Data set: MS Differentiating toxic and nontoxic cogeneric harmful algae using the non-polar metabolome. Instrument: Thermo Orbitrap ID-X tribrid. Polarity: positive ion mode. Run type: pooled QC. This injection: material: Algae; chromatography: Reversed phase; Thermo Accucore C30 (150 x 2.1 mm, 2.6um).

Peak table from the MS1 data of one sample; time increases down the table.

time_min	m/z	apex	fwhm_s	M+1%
7.76	1050.849	1.1e6	5	72
7.76	950.729	9.6e5	6	-
7.76	956.771	9.2e5	6	73
7.76	1010.817	8.0e5	3	97
7.76	959.782	7.9e5	3	-
7.76	894.812	7.1e5	5	-
7.76	1010.801	5.8e5	3	-
7.77	836.770	3.5e6	4	57
7.77	1134.870	2.7e6	7	76
7.77	850.786	1.6e6	4	61
7.77	965.837	1.1e6	5	-
7.77	1691.413	9.8e5	4	112
7.77	1971.536	7.3e5	4	127
7.77	1446.077	7.1e5	4	100
7.77	796.739	5.9e5	5	-
7.78	1000.833	1.2e6	4	-
7.78	771.648	6.9e5	8	-
7.78	698.666	6.5e5	2	-
7.78	1110.870	5.9e5	8	-
7.79	1000.744	1.8e6	6	46
7.79	986.817	1.8e6	3	37
7.79	941.827	7.5e5	4	-
7.79	989.700	7.4e5	6	-
7.80	1498.109	1.7e6	4	96
7.80	1748.399	8.1e5	2	83
7.80	1824.428	8.1e5	12	-
7.80	1441.442	7.6e5	3	-
7.80	1438.443	6.0e5	3	-
7.80	1693.426	1.2e6	9	92
7.80	921.694	6.2e5	4	-
7.81	926.817	4.1e6	4	68
7.81	847.679	3.4e6	4	66
7.81	896.771	2.7e6	5	-
7.81	820.739	1.9e6	3	47
7.81	1600.441	1.5e6	4	116
7.81	1599.440	9.6e5	4	-
7.81	1644.507	9.4e5	3	123
7.81	1643.409	8.5e5	7	153
7.81	1623.037	6.4e5	3	87
7.81	1698.382	5.6e5	3	-
7.82	797.663	3.3e6	4	63
7.82	874.698	2.9e6	4	-
7.82	804.708	1.9e6	3	-
7.82	1104.896	7.9e5	3	84
7.82	1649.371	7.1e5	3	-
7.82	1617.399	6.9e5	3	115
7.83	928.776	1.8e6	4	70
7.83	1090.880	1.1e6	4	85
7.83	1025.757	9.9e5	3	69
7.83	1046.817	8.6e5	4	88
7.84	478.389	3.8e6	7	29
7.84	492.405	1.6e6	7	41
7.84	1137.889	1.5e6	8	42
7.84	458.420	5.9e5	7	-
7.85	904.775	4.4e6	4	62
7.85	946.786	1.5e6	4	94
7.85	925.725	9.9e5	3	91
7.85	1586.161	6.1e5	3	132
7.86	1148.864	2.8e6	3	73
7.86	932.770	2.3e6	3	67
7.86	990.848	2.0e6	3	-
7.86	1160.885	1.7e6	7	91
7.86	856.739	1.7e6	6	60
7.86	866.781	1.4e6	4	53
7.86	975.741	1.4e6	3	73
7.86	830.724	9.3e5	4	55
7.86	1005.868	9.2e5	3	-
7.86	974.853	6.2e5	3	66
7.86	1461.185	5.7e5	3	89
7.87	906.755	3.0e6	4	66
7.87	1040.864	2.4e6	3	72
7.87	1136.885	2.1e6	6	-
7.87	880.718	1.6e6	3	68
7.87	1054.880	1.6e6	3	66
7.87	1067.883	5.8e5	3	-
7.87	992.855	5.7e5	4	-
7.87	962.875	5.5e5	3	65
7.88	849.694	3.3e6	4	68
7.88	873.774	1.9e6	4	59
7.88	892.797	1.4e6	5	82
7.88	1072.833	1.2e6	4	70
7.88	876.766	1.1e6	4	58
7.88	936.802	9.0e5	3	-
7.88	848.752	6.1e5	4	-
7.89	1847.506	7.8e5	4	112
7.89	1625.372	5.5e5	2	-
7.90	1645.428	4.5e6	4	105
7.90	950.817	2.2e6	6	84
7.90	1700.399	2.0e6	4	112
7.90	1777.434	1.7e6	7	50
7.90	900.801	1.0e6	6	83
7.90	915.684	6.6e5	8	91
7.91	823.679	4.7e6	6	48
7.91	1619.413	3.7e6	3	145
7.91	967.843	2.1e6	6	-
7.91	549.488	2.0e6	3	37
7.91	173.449	1.8e6	4	-
7.91	1675.388	1.3e6	4	-
7.91	927.784	1.2e6	4	-
7.91	1726.413	9.8e5	7	109
7.91	937.805	8.0e5	6	-
7.92	173.448	2.1e6	6	-
7.92	1693.428	1.3e6	3	151
7.92	1643.413	1.3e6	4	114
7.92	935.781	1.2e6	3	72
7.92	926.781	1.1e6	6	-
7.92	1513.463	1.0e6	3	70
7.92	595.472	8.7e5	3	-
7.92	523.472	1.9e6	4	42
7.92	911.790	8.8e5	4	-
7.92	827.712	5.9e5	4	-
7.93	1750.415	1.7e6	5	130
7.93	1724.400	1.3e6	4	91
7.93	1674.384	9.0e5	4	-
7.93	1486.108	8.8e5	7	113
7.93	1501.216	8.5e5	4	-
7.93	909.767	7.8e5	6	-
7.93	967.698	6.1e5	8	-
7.94	780.708	1.6e6	4	54
7.94	1776.431	1.4e6	7	-
7.94	1512.462	8.7e5	3	-
7.94	910.786	7.2e5	7	-
7.94	850.786	6.2e5	9	-
7.94	1851.011	6.1e5	6	-
7.95	790.765	1.5e6	4	56
7.95	766.650	1.4e6	4	42
7.95	1674.458	1.2e6	4	84
7.95	1475.200	9.9e5	4	98
7.95	754.692	9.9e5	6	54
7.95	1113.889	6.7e5	7	-
7.96	1797.491	2.0e6	4	150
7.96	865.870	8.1e5	4	43
7.97	1016.864	3.3e6	4	64
7.97	1174.880	2.4e6	4	88
7.97	764.749	1.9e6	4	53
7.97	851.854	1.8e6	3	45
7.97	877.870	1.2e6	3	52
7.97	536.438	1.0e6	6	47
7.97	891.886	8.6e5	3	62
7.97	1803.450	8.6e5	4	-
7.97	962.818	5.9e5	3	-
7.97	1719.525	5.5e5	2	104
7.98	1030.880	2.0e6	4	76
7.98	898.786	1.6e6	3	-
7.98	976.832	8.9e5	3	79
7.98	1502.219	6.7e5	6	-
7.98	975.821	5.8e5	4	-
7.98	1024.869	5.6e5	4	-
7.99	1823.506	1.7e6	4	121
7.99	1040.864	1.5e6	3	-
7.99	1054.880	1.3e6	4	68
7.99	975.741	1.2e6	4	72
7.99	1098.849	8.0e5	4	65
7.99	941.699	6.2e5	3	67
7.99	1828.461	5.7e5	3	123
7.99	1849.520	5.6e5	4	129
8.00	949.805	1.8e6	5	-
8.00	951.741	1.5e6	4	83
8.00	933.774	7.3e5	4	-
8.01	944.770	3.7e6	4	75
8.02	1162.901	2.0e6	7	95
8.02	1186.901	1.5e6	5	73
8.02	1800.506	8.4e5	8	67
8.02	1779.447	7.2e5	10	57
8.03	478.389	4.2e6	11	32
8.03	1138.901	1.5e6	9	103
8.03	902.760	6.0e5	4	67
8.03	980.864	3.9e6	4	63
8.03	901.726	2.7e6	4	69
8.03	1188.916	2.2e6	9	84
8.03	934.786	1.8e6	4	62
8.03	1750.493	1.4e6	3	-
8.03	925.805	1.2e6	4	-
8.03	1600.177	1.1e6	5	129
8.03	1728.430	7.8e5	4	127
8.03	1702.415	7.4e5	3	116
8.03	1754.442	6.2e5	6	-
8.04	849.694	4.5e6	3	66
8.04	1048.833	2.5e6	4	70
8.04	1697.460	2.3e6	5	106
8.04	899.780	2.0e6	4	18
8.04	806.724	1.4e6	8	54
8.04	874.767	1.1e6	4	-
8.04	1500.124	1.1e6	5	95
8.04	458.420	5.9e5	7	-
8.05	492.405	1.9e6	8	39
8.05	1810.530	5.5e5	2	-
8.06	972.801	3.1e6	4	91
8.06	976.869	1.3e6	4	68
8.06	858.755	1.3e6	5	60
8.06	990.885	8.8e5	4	50
8.06	1205.851	6.8e5	5	75
8.06	1285.993	6.5e5	4	-
8.06	1587.481	6.4e5	3	-
8.06	1793.544	6.2e5	4	111
8.06	1270.973	6.1e5	4	101
8.07	908.770	3.3e6	6	74
8.07	1026.885	2.3e6	4	68
8.07	1621.428	2.3e6	3	107
8.07	1647.444	2.1e6	6	139
